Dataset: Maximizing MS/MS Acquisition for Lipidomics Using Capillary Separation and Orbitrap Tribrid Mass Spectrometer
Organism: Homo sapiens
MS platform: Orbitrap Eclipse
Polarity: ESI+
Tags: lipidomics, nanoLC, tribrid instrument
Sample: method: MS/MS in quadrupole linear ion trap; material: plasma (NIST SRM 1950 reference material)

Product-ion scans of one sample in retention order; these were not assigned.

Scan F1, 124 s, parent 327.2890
main peaks, 20-100% at m/z 98.9860 232.9270.
other peaks, 0-20% at m/z 174.9881 153.0331 250.9991 95.1260 229.1060 59.0120 309.1270 228.1770 215.1460 137.1040 56.9081 151.1720 66.8820 71.0720 113.0431 111.0901 151.9730 69.0240 207.0690 120.9510 127.0570 263.0741 154.0050 104.9770 123.0730 227.1280 108.9970 179.1760 171.1891 235.0551 291.2310 214.8350.

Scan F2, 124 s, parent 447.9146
main peaks, 20-100% at m/z 98.9400 208.8850 361.8920 210.9460 320.8570 73.0670 362.2241 361.0110.
other peaks, 0-20% at m/z 318.9270 359.7581 361.4350 346.1131 226.9280 90.9880 166.9941 411.9830 430.8890 151.0471 167.9940 321.3531 417.1680 225.9900 420.6640 195.8961 429.8300 258.1400 412.8380 366.1550 169.0420 336.9070 119.0361 335.0610 128.1250 243.8270 101.0000 198.9310.

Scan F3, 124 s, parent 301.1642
main peaks, 20-100% at m/z 241.9070 283.1001 113.0240 254.8161 56.9761 216.1520 215.1130 109.0380 133.0040 241.0961 210.9750 257.1240 99.0600 285.1471.
other peaks, 0-20% at m/z 203.1890 159.1630 258.8051 273.2780 126.1300 284.0760 149.0351 173.0050 216.9711 260.0570 219.2210 244.9371 83.0560 163.1770 218.8180 72.9620 130.9320 255.2691 95.0920 180.8611 243.1721 212.9620.

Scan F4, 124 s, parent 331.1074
main peaks, 20-100% at m/z 98.9611 108.0450.
other peaks, 0-20% at m/z 91.0170 177.0080 54.8940 117.0360 313.3680 214.9520 175.0021 81.0610 240.8710 161.0580 56.9490 148.9261 270.7230 242.0531 163.1390 203.0950 229.2590 271.1530 303.2060 179.1630 259.1300 159.2031 191.2101 224.0820.

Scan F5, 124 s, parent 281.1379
main peaks, 20-100% at m/z 267.0450 91.0561 73.0360 150.9851 56.9161 149.9290 69.0430 123.1390 148.9540.
other peaks, 0-20% at m/z 83.0230 111.0360 137.0650 264.9920 135.0781 84.9820 54.9691 70.9980 108.9480 95.0711 220.8951 80.9740 141.0271 225.1840 206.9671 227.2290 64.8951 183.2120 208.9441 253.1690 165.0511 98.8960 223.0461 86.8920 175.0461 178.8950 162.9330.

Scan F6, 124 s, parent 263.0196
main peaks, 20-100% at m/z 57.0411 95.0581 245.2250 137.0981 122.9770 161.8931 174.9961 203.1770 133.0160 161.1400 162.9480 135.0551 151.0711 109.0440 234.9880 218.9090 119.1251 156.9650 207.0701 167.0400 216.8791 177.1170 149.0671 107.0590 147.1570 219.2570 121.0751 54.9471 84.9850 189.0350 224.9650 145.1101 186.8710.
other peaks, 0-20% at m/z 112.9450 139.0730 191.0660.

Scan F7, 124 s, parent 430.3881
main peaks, 20-100% at m/z 359.8790 358.8300 73.0240 99.0090 203.0700 204.0161 205.1840.
other peaks, 0-20% at m/z 359.1360 342.2931 166.8450 330.2070 211.7940 148.9880 185.9740 343.8020 296.8390 69.0221 377.0080 143.9150 179.1090 129.0410 358.2000 324.8050 387.6960 413.3491 101.0800 384.4081 140.1560 309.1330 204.8100 341.7630 58.0220 220.0650 337.9340 350.3420 301.1210.

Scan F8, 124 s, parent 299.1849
main peaks, 20-100% at m/z 281.0810 56.9211 70.9540 283.1230 54.9050 81.0500 95.0680 97.0891 99.0630.
other peaks, 0-20% at m/z 110.9880 72.9920 109.0700 227.1541 228.9601 253.0420 257.1420 101.0431 240.0730 139.1320 177.2110 163.1121 178.9790 281.9370 122.9960 189.2220 269.0100 136.0570 90.9461 228.0170 85.0471 161.0641 181.1120 126.9860 142.1151 185.0240 133.0071.

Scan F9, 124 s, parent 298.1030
main peaks, 20-100% at m/z 226.8920 227.9670 98.9860 57.0410 72.9440 282.1930 91.0740 87.9121 226.2650 83.1120 225.9350 224.9020 230.1510 284.1141 280.0480.
other peaks, 0-20% at m/z 187.1971 101.0531 141.8570 239.0871 71.0901 55.9340 80.9900 261.9720 123.9860 109.0920 74.0100 106.9280 287.7710 69.0000 266.8780 181.1490 153.0740 163.9930 180.8000 196.0131 182.8780.

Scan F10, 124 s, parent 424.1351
main peaks, 20-100% at m/z 228.9471 271.2460 101.0011 210.1190 270.7380 289.1611.
other peaks, 0-20% at m/z 99.9930 383.8100 99.0021 227.1111 56.9510 209.2210 97.0521 284.9480 309.3280 71.0191 349.2880 242.1750 326.2870 379.8481 128.0201 177.1830 403.4950 185.0330 114.1160 86.9690 158.1800 201.1551 59.0220 224.8841 348.8000 257.0220 343.0730 390.9650 264.0301 310.3790.

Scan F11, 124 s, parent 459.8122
main peaks, 20-100% at m/z 149.0090 239.1490 224.9740 226.0890 167.1340 240.0980 300.1290 221.1411 299.8020 221.9840 298.9810 295.9191 73.0951 150.0950 421.7570 227.9480 439.8220 226.9771 295.0180.
other peaks, 0-20% at m/z 222.8681 313.7590 282.1011 285.9580 228.2740 238.7791 422.0600 387.9840 281.0890 369.9820 169.8951 428.4440 209.0360 391.7851 168.1131 370.3470 280.6880.

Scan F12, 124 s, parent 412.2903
main peaks, 20-100% at m/z 100.1070 117.0790 340.3730 56.9550 268.2080 328.1830 58.9260 370.1271 210.0840 330.1100 107.0871 320.3460 324.9340 355.0901 241.0710 384.0000 263.8770 295.9560 175.0300 377.1680.
other peaks, 0-20% at m/z 114.8780 337.2440 331.2080 272.9840 193.2341 243.2690 213.2670 409.9380 70.0451 341.7180 310.9060 195.2040 226.2820 299.0941 305.3580 261.7541.

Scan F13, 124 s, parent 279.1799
main peaks, 20-100% at m/z 149.9550 148.9960.
other peaks, 0-20% at m/z 56.9670 87.0600 101.0280 207.0650 59.0300 58.0060 121.1231 81.0180 141.9360 240.9101 112.9821 79.0310 84.9260 215.8770.

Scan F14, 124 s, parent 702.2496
main peaks, 20-100% at m/z 223.0250 299.0880 613.1851 241.0670 220.9860 227.0800 151.1140 125.0411 167.8401 167.0151 227.9390 294.9821 296.0650 240.1650 301.0420 371.3040.
other peaks, 0-20% at m/z 597.8890 303.1641 387.9030 304.7410 506.3900 148.9420 169.1760 514.0880 656.0420 521.0391 242.1000 598.7050 534.1650 546.8260 610.8810 474.6640 431.1820 224.9671 339.1890 511.4050.

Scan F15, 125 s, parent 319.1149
main peaks, 20-100% at m/z 99.0250 301.0551 113.0930.
other peaks, 0-20% at m/z 95.0581 121.0400 225.0271 114.0381 109.1490 231.0700 148.9450 163.2131 308.8061 217.1730 83.0411 54.9171 105.1150 159.0631 247.2171 71.0470 263.0621 240.1360 245.0001 110.9811 273.1840 291.1280 199.1010 145.1730 290.7310 277.0240 189.1370 237.0510 107.0791 255.3131 204.0550 174.8700 147.1920.

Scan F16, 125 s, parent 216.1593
main peaks, 20-100% at m/z 123.0310 188.1800 88.0041 187.8790 198.0890.
other peaks, 0-20% at m/z 159.9840 54.9710 114.0891 83.0940 121.9891 100.1340 119.9581 180.8330 121.0181 143.0880 80.9690 132.0690 130.8751 98.8871 69.9410 146.1610 169.8691 112.9380 115.9501 95.0251 118.0900 141.9320 135.0750 70.9910 134.1100 109.9470 175.0620 154.0260 93.0340 156.0760 112.0021.

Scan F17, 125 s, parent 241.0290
main peaks, 20-100% at m/z 157.9241 86.0950 216.1010 198.0160 56.9100 159.9270 213.9901 114.1500 200.1751 224.0780 88.1110.
other peaks, 0-20% at m/z 176.0660 178.9330 97.0350 70.0630 68.9440 181.1870 234.1720 169.1981 186.0740 207.1840 147.0031 109.9611 81.0690 105.1331 87.0961 72.8990 83.9031 137.0290 99.0901 127.0821 168.0391 161.1481 136.0911 131.0810 229.1400.

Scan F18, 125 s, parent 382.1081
main peaks, 20-100% at m/z 241.0381 196.9071 168.8050 101.0571 259.0041.
other peaks, 0-20% at m/z 304.3290 58.9400 87.0750 335.8271 244.8750 324.2271 338.3981 264.1300 266.7840 110.9410 141.9881 307.7480 82.9491 215.1131 328.7591 115.0480 323.0380 364.3591 164.9531 223.0820 81.0050 206.0450 269.8860 209.9230 339.3360 60.0020 258.1761 256.9200 158.8990 299.2300 309.7920.

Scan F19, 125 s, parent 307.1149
main peaks, 20-100% at m/z 120.9881 212.9450.
other peaks, 0-20% at m/z 148.8830 58.9810 99.0580 57.0010 247.2260 151.0281 81.1081 101.0320 95.1000 249.1281 163.0881 144.9690 123.0751 97.0840 109.0130 93.0390 137.0720 261.1200 90.9020 110.9820 85.1080 69.0130 186.9721 215.1360 210.1650 127.0451 135.1281 288.9730 211.0320 246.8700 235.0680 71.0890 289.3210 266.1180.

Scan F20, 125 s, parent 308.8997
main peaks, 20-100% at m/z 58.9580.
other peaks, 0-20% at m/z 123.0170 117.1290 56.9060 165.1230 68.9510 291.2300 90.9591 146.9551 207.1480 247.0030 290.8680 213.0140 197.2511 262.9190.

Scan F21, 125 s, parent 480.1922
main peaks, 20-100% at m/z 222.9470 241.2281 301.1000 148.9540 370.9890 225.8971 227.0751 299.1011 372.0310 240.7380 225.2581 72.9540 203.0490 372.7940 357.0590 168.0130 298.2391 358.3040 300.1270 228.9600 303.0650 228.1010 109.0100 415.7331 373.1020 333.6620 150.9400 302.3560 167.1580 89.0920.
other peaks, 0-20% at m/z 415.2760 319.6750 230.0770 433.7410 470.0750 405.7500.

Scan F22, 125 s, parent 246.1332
main peaks, 20-100% at m/z 115.0740 68.9980 55.0171 162.0980 83.0960 97.0590 218.0150 129.0950 109.0781.
other peaks, 0-20% at m/z 111.1250 146.9421 113.8990 58.9411 85.9890 169.0630 101.0170 134.0471 140.8691 170.1940 159.8700 127.0290 95.0541 123.0660 58.0250 118.8331 99.0080 190.2191 158.1211 117.9830 228.1401 72.8870 149.1590 164.7970 142.1500 94.0131 83.9760.

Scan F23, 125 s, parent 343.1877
main peaks, 20-100% at m/z 162.9720 105.0611 220.0481 72.9701 91.0861 202.1510 57.0201 326.9921.
other peaks, 0-20% at m/z 92.0551 99.0651 101.0480 75.0520 71.0161 325.2811 149.1620 110.9550 243.0831 92.9731 187.0750 189.0330 115.0321 66.9671 83.0831 118.9770 207.0621 95.0261 175.1670 81.0690 144.9380 125.0350 221.2540 281.1731 223.0660 217.1230 166.1410 120.9400.

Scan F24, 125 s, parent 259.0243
main peaks, 20-100% at m/z 213.0460 129.0351 158.9731 214.9690 99.0630 185.0540 175.0600 121.0391 94.9730 81.0370 54.9610 82.9690 147.0200 241.0860 161.1361 85.9030 87.0000 129.9981 203.1171 163.1710 240.7270 97.0700 182.9001 156.9031 114.1151 217.2310.
other peaks, 0-20% at m/z 106.9940 170.9210 135.0350 197.1250 149.1850 70.9240 166.8560 141.9541 173.1981 138.9840.

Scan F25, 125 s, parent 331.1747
main peaks, 20-100% at m/z 149.0240 98.9700.
other peaks, 0-20% at m/z 315.1800 113.0921 121.1421 228.9311 230.1470 57.0190 105.0621 153.0750 111.0811 223.1090 237.0031 272.1230 108.9440 314.1941 80.9551 87.0491 108.0440 217.1730 278.8440 99.9290 250.9451 184.9720 179.0720 225.1991 193.8371 271.7520 241.8771 167.1461 308.8020 202.8580 273.8630 142.0531 221.1990 257.9240.

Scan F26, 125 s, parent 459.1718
main peaks, 20-100% at m/z 358.9120 429.0670 341.0300.
other peaks, 0-20% at m/z 72.9560 148.9440 91.1251 166.9951 225.1220 445.0520 342.9001 223.0920.

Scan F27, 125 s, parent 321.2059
main peaks, 20-100% at m/z 99.0110 121.0990.
other peaks, 0-20% at m/z 149.0930 123.0860 303.0901 211.0501 81.0960 171.0970 71.0840 215.1110 247.2621 135.1270 189.1411 137.1240 226.8490 263.2021 143.0130 57.0510 248.8090 159.1121 119.0740 161.0770 69.0941 284.9220 113.0521 172.0130 83.0730 162.9320 256.9240 205.2400 155.0000 109.0311 185.0930 173.2241 114.9490 202.9550.

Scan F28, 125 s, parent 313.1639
main peaks, 20-100% at m/z 91.0540 225.1010 54.9501 92.0630 148.8911 81.0891 149.9380.
other peaks, 0-20% at m/z 99.1151 56.9980 226.0220 153.0001 78.8900.

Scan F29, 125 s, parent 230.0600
main peaks, 20-100% at m/z 99.9420 101.0870 109.0050 69.0010 212.0141 115.0970 83.0720 56.9791 113.0790 148.0281 83.9871 81.0431 107.9610 152.9610.
other peaks, 0-20% at m/z 176.9991 111.0161 149.0120 195.0410 156.0380 88.0650 95.0681 201.9850 70.0070 97.0530 114.0251 142.0440 184.1951 104.9381 54.9311 170.1971 55.9411 66.9321 173.0900 193.7661 106.9811 61.9830.

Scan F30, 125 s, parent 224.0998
main peaks, 20-100% at m/z 150.0140 149.0130 73.0490 90.9650.
other peaks, 0-20% at m/z 167.9690 74.0031 93.0711 74.9460 196.1621 177.9260 91.9890 201.0171 164.1280 182.1241 209.9491 155.9881 83.0680 121.1200 205.7950 99.0811 192.0661 204.1621 68.9200 196.8580 153.0140 86.0411 54.9510 130.0910 115.0620 139.9940 126.0311 219.2360 57.0461 81.9270 42.9210 160.1341.
